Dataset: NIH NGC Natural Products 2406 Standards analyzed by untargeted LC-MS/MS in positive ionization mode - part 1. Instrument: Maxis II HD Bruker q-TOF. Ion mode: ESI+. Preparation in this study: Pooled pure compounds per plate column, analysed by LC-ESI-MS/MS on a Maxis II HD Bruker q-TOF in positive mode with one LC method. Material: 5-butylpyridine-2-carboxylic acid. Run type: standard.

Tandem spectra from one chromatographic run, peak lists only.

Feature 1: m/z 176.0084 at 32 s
69.985=7, 76.996=6, 77.997=8, 86.002=39, 86.997=25, 89.996=6, 91.967=7, 95.009=100, 95.868=6, 95.994=26, 96.008=19, 97.007=9, 97.994=5, 100.982=6, 104.014=69, 107.001=14, 116.004=45, 118.947=8, 125.010=20, 127.008=9, 136.999=13, 146.007=7

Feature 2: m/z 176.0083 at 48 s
69.978=10, 70.981=9, 76.993=10, 77.991=9, 79.020=6, 85.939=6, 86.003=71, 86.039=5, 86.976=6, 91.055=5, 94.975=7, 95.009=100, 96.000=19, 102.951=6, 104.015=34, 104.986=5, 105.012=8, 106.017=8, 116.004=17, 125.008=10, 146.007=25, 150.005=9

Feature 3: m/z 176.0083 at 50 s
72.991=7, 76.997=5, 79.023=5, 85.984=5, 86.003=40, 86.992=26, 89.079=4, 95.009=100, 95.105=4, 96.005=7, 104.015=32, 108.008=5, 116.005=17, 125.009=6, 146.005=15

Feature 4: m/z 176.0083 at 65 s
76.999=25, 77.986=6, 86.002=64, 86.889=8, 86.993=6, 95.008=100, 95.998=15, 97.995=12, 104.015=41, 107.001=24, 107.990=7, 108.008=6, 109.110=6, 116.004=56, 146.007=8

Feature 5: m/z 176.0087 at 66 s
77.000=6, 77.940=8, 86.002=39, 86.994=8, 87.007=7, 87.989=4, 95.009=100, 96.011=5, 97.994=7, 104.013=51, 105.015=5, 116.004=12, 116.996=5, 146.004=5

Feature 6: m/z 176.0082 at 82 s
86.002=35, 86.992=7, 95.008=100, 95.068=4, 95.997=11, 97.996=5, 104.014=31, 107.000=6, 108.008=6, 116.006=15, 125.010=29, 146.012=16

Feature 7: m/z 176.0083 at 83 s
77.000=14, 85.956=7, 86.004=52, 86.993=19, 93.960=11, 95.008=100, 96.000=32, 97.993=7, 98.994=7, 104.013=32, 108.010=8, 116.004=34, 117.002=7, 117.999=7, 125.008=35, 146.007=11

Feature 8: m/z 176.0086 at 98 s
79.008=6, 81.997=11, 86.003=60, 86.993=17, 93.014=5, 95.009=100, 96.003=13, 96.997=4, 104.013=37, 105.011=6, 107.001=15, 107.986=6, 108.994=4, 113.022=5, 116.006=25, 125.009=4, 137.003=11, 146.006=8

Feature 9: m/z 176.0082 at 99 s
77.001=8, 86.005=36, 87.006=4, 90.991=5, 95.009=100, 96.001=19, 97.006=9, 104.016=32, 108.012=4, 116.007=13, 125.012=8, 137.003=4

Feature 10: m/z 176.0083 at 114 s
76.999=11, 77.981=6, 86.003=43, 86.995=10, 95.009=100, 97.005=5, 104.013=37, 116.005=18, 125.012=14, 146.006=9

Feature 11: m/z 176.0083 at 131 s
76.997=20, 77.989=8, 81.997=10, 84.113=5, 86.003=45, 86.996=13, 87.997=15, 95.010=100, 96.004=10, 104.013=55, 106.999=6, 108.005=5, 116.005=46, 125.013=12, 134.976=4, 146.012=7

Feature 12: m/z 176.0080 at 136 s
73.005=19, 86.004=32, 86.993=11, 88.987=11, 95.008=100, 96.009=9, 104.014=28, 105.015=11, 107.001=10, 109.987=10, 116.005=65, 118.950=12, 125.008=13, 134.979=7, 146.008=16

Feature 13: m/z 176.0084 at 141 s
76.997=17, 77.988=13, 85.984=5, 86.002=39, 86.993=12, 95.009=100, 96.007=13, 100.984=4, 104.014=40, 105.008=6, 107.000=4, 116.004=26, 125.009=5, 146.006=12

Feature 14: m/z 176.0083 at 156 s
76.996=11, 84.945=5, 86.003=52, 86.992=11, 95.010=100, 95.999=13, 97.998=6, 99.004=5, 104.014=42, 106.999=5, 116.005=27, 125.013=5, 129.013=5, 137.001=8, 146.009=12

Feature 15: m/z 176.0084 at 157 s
76.983=6, 77.988=6, 86.003=64, 87.002=6, 93.033=4, 95.009=100, 95.998=13, 97.002=5, 104.014=37, 116.007=21, 125.007=8, 146.007=15

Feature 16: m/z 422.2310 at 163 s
86.908=18, 95.090=8, 123.066=6, 133.064=6, 149.018=6, 153.126=7, 156.104=63, 163.112=8, 171.072=9, 211.110=7, 221.046=6, 237.081=6, 254.137=7, 266.154=8, 271.092=9, 273.104=9, 288.150=100, 289.105=8, 307.125=7, 308.223=7, 325.130=9, 343.144=18

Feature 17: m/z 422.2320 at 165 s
135.118=22, 143.087=10, 156.102=100, 173.134=11, 195.078=13, 208.112=17, 209.088=13, 217.048=12, 223.138=14, 223.172=14, 229.079=11, 239.091=14, 241.115=10, 245.133=10, 255.089=11, 259.086=12, 271.084=10, 288.146=87, 289.129=18, 307.117=21, 325.132=51, 343.144=58

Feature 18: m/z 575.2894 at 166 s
200.828=8, 204.097=6, 219.074=12, 221.091=8, 235.062=9, 237.081=16, 238.054=8, 239.098=11, 253.070=14, 255.095=17, 271.086=12, 273.101=11, 288.147=8, 291.156=9, 307.131=37, 325.136=66, 343.144=82, 344.148=8, 539.274=13, 557.281=37, 558.286=11, 575.293=100

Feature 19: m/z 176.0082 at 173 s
77.987=5, 86.004=54, 86.995=10, 95.008=100, 96.003=15, 104.015=38, 107.002=5, 109.986=6, 116.006=22, 137.002=10, 146.008=7

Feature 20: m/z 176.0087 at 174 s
76.999=10, 77.987=9, 86.002=36, 86.995=19, 95.009=100, 96.008=12, 97.996=5, 104.015=20, 116.005=31, 146.008=13

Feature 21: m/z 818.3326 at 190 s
135.043=11, 149.060=5, 161.098=5, 177.055=6, 189.055=9, 215.067=23, 227.071=68, 228.073=12, 245.080=51, 255.067=6, 267.107=5, 273.077=17, 291.088=9, 293.120=12, 305.117=6, 323.126=37, 324.127=8, 333.095=13, 341.138=85, 383.146=100, 384.154=27, 401.164=43

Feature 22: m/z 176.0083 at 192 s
72.992=9, 86.004=100, 86.991=19, 95.008=86, 95.998=32, 99.008=9, 104.012=37, 105.014=17, 109.988=9, 116.005=12, 125.018=9, 146.008=24

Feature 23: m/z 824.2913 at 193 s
355.080=13, 363.119=4, 405.131=15, 423.142=100, 424.146=26

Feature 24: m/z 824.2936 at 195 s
227.069=5, 355.079=18, 405.131=18, 406.136=5, 423.141=100, 424.144=30

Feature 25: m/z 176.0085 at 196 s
70.094=12, 76.998=16, 77.987=16, 81.995=10, 82.973=6, 86.003=27, 86.995=25, 87.993=7, 94.868=7, 95.009=100, 95.046=6, 96.010=8, 98.011=5, 104.012=44, 105.013=6, 106.999=17, 116.007=25, 116.993=6, 118.000=10, 125.008=11, 125.090=5, 146.009=23

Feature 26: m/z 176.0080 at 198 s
72.991=10, 86.003=14, 89.069=6, 89.991=14, 95.008=100, 97.920=5, 103.994=9, 104.012=27, 108.012=9, 113.017=7, 116.006=16, 136.960=7, 146.007=7

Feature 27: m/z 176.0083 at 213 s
76.997=13, 77.986=6, 81.998=4, 86.002=40, 86.997=11, 95.009=100, 96.009=9, 104.013=24, 107.991=6, 108.997=4, 116.006=18

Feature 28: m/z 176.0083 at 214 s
76.999=7, 86.003=47, 86.993=28, 95.009=100, 95.999=13, 104.013=16, 116.009=22, 125.016=5, 146.007=7

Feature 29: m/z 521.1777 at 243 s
103.051=4, 121.064=100, 122.065=5, 131.052=9, 135.045=34, 136.049=7, 161.058=16, 162.066=5, 229.126=5, 245.080=6, 247.099=43, 503.176=5, 521.181=25

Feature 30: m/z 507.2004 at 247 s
97.029=4, 121.066=100, 122.068=13, 137.057=4, 147.079=15, 161.094=7, 230.125=4, 247.098=34, 507.203=14

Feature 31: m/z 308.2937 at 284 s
72.043=100, 79.054=46, 83.082=15, 95.049=21, 100.078=53, 105.069=16, 107.085=12, 114.093=40, 128.107=21, 135.041=15, 142.121=9, 154.125=14, 156.138=34, 184.174=15, 198.190=10, 212.198=10, 219.202=13, 266.278=23

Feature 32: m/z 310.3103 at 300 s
72.047=16, 91.056=9, 100.078=13, 114.090=7, 128.108=11, 156.141=6, 170.155=6, 172.170=6, 270.280=12, 310.309=100

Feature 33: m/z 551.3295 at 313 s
147.116=8, 248.988=5, 249.073=19, 250.075=8, 251.044=9, 305.132=40, 307.143=4, 361.191=100, 362.164=12, 362.196=14, 417.256=50, 418.250=12, 473.276=10, 473.319=69, 474.319=20

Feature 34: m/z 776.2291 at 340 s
73.046=29, 91.057=17, 149.045=21, 167.056=25, 223.065=40, 225.043=47, 266.996=13, 281.052=20, 285.011=47, 286.014=13, 297.081=18, 299.060=77, 300.061=27, 341.017=10, 355.070=100, 356.073=23, 359.031=35, 371.102=54, 372.101=28, 373.092=10, 429.088=21, 445.120=18

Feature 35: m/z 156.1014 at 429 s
79.019=100, 79.930=5, 156.101=17

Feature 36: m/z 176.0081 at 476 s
76.997=9, 77.987=5, 86.002=39, 86.992=11, 95.008=100, 104.012=32, 106.997=7, 108.007=4, 116.004=31, 125.009=4, 146.004=9

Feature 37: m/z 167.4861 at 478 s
79.003=28, 87.022=17, 90.005=11, 92.914=13, 92.991=20, 99.999=63, 100.993=33, 101.995=100, 104.951=15, 108.015=65, 109.005=30, 110.003=11, 111.000=32, 134.992=12, 135.911=11, 135.994=9, 138.015=10, 138.989=7, 146.982=16, 154.927=8, 155.025=14, 155.952=7

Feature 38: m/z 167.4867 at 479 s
78.998=13, 81.882=21, 90.993=11, 92.993=11, 100.000=100, 100.997=14, 101.997=96, 102.994=14, 103.977=15, 108.015=57, 109.003=26, 110.005=33, 116.985=15, 120.976=19, 129.018=14, 131.008=11, 138.017=36, 138.989=37, 139.929=14, 151.994=13, 153.956=13, 155.953=18

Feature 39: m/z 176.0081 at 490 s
69.990=5, 77.000=4, 77.994=9, 78.011=4, 86.003=43, 86.989=6, 87.989=5, 95.009=100, 104.013=32, 105.014=6, 106.997=7, 116.005=34, 125.010=8, 146.006=17

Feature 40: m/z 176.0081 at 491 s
76.998=6, 86.002=40, 86.993=5, 94.919=5, 95.009=100, 96.004=11, 103.994=5, 104.013=24, 107.000=5, 116.005=22, 118.002=5

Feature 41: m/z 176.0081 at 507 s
72.990=4, 76.999=7, 79.015=6, 85.981=6, 86.004=30, 86.989=13, 88.044=4, 88.862=4, 92.968=4, 95.009=100, 96.003=8, 104.013=42, 106.998=11, 109.991=6, 116.003=4, 125.010=8, 146.007=19
